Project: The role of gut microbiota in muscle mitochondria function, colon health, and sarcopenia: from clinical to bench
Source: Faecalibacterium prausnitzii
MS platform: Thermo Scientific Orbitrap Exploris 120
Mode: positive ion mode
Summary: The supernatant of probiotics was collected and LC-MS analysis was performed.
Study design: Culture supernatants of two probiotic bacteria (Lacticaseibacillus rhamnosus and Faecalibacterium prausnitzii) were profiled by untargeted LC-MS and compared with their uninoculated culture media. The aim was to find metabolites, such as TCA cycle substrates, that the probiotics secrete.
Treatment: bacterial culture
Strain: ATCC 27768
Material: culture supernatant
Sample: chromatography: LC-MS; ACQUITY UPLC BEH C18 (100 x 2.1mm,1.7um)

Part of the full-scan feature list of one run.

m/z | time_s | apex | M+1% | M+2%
752.3 | 189 | 1.4e6 | - | -
270.1 | 189 | 1.1e6 | - | -
308.0 | 189 | 9.3e5 | - | -
277.0 | 189 | 8.7e5 | - | -
476.7 | 189 | 3.9e5 | - | -
362.1 | 189 | 3.7e5 | - | -
688.7 | 189 | 2.7e5 | - | -
293.1 | 190 | 2.0e6 | - | -
711.2 | 190 | 1.6e6 | - | -
472.2 | 190 | 8.2e5 | - | -
315.1 | 190 | 8.0e5 | - | -
324.1 | 190 | 7.7e5 | - | -
286.2 | 190 | 6.1e5 | - | -
759.4 | 190 | 6.0e5 | - | -
267.0 | 190 | 5.5e5 | - | -
639.2 | 190 | 4.9e5 | - | -
597.2 | 190 | 4.8e5 | 48 | -
488.3 | 190 | 4.6e5 | - | -
477.2 | 190 | 4.6e5 | - | -
473.3 | 190 | 4.3e5 | - | -
644.3 | 190 | 3.1e5 | - | -
768.3 | 190 | 2.8e5 | 66 | -
588.3 | 190 | 2.2e5 | - | -
191.1 | 190 | 2.9e6 | - | -
385.1 | 190 | 2.1e6 | - | -
635.3 | 190 | 1.9e6 | 33 | -
876.4 | 190 | 1.4e6 | 50 | 21
322.2 | 190 | 1.2e6 | - | -
614.3 | 190 | 1.2e6 | 34 | -
437.2 | 190 | 1.2e6 | - | -
269.2 | 190 | 9.8e5 | - | -
333.2 | 190 | 9.8e5 | 36 | -
584.2 | 190 | 8.0e5 | - | -
412.2 | 190 | 5.3e5 | - | -
371.1 | 190 | 4.6e5 | - | -
515.2 | 190 | 4.2e5 | - | -
259.1 | 190 | 4.0e5 | - | -
827.3 | 190 | 3.4e5 | 76 | -
263.0 | 190 | 2.7e5 | - | -
181.1 | 190 | 2.6e5 | - | -
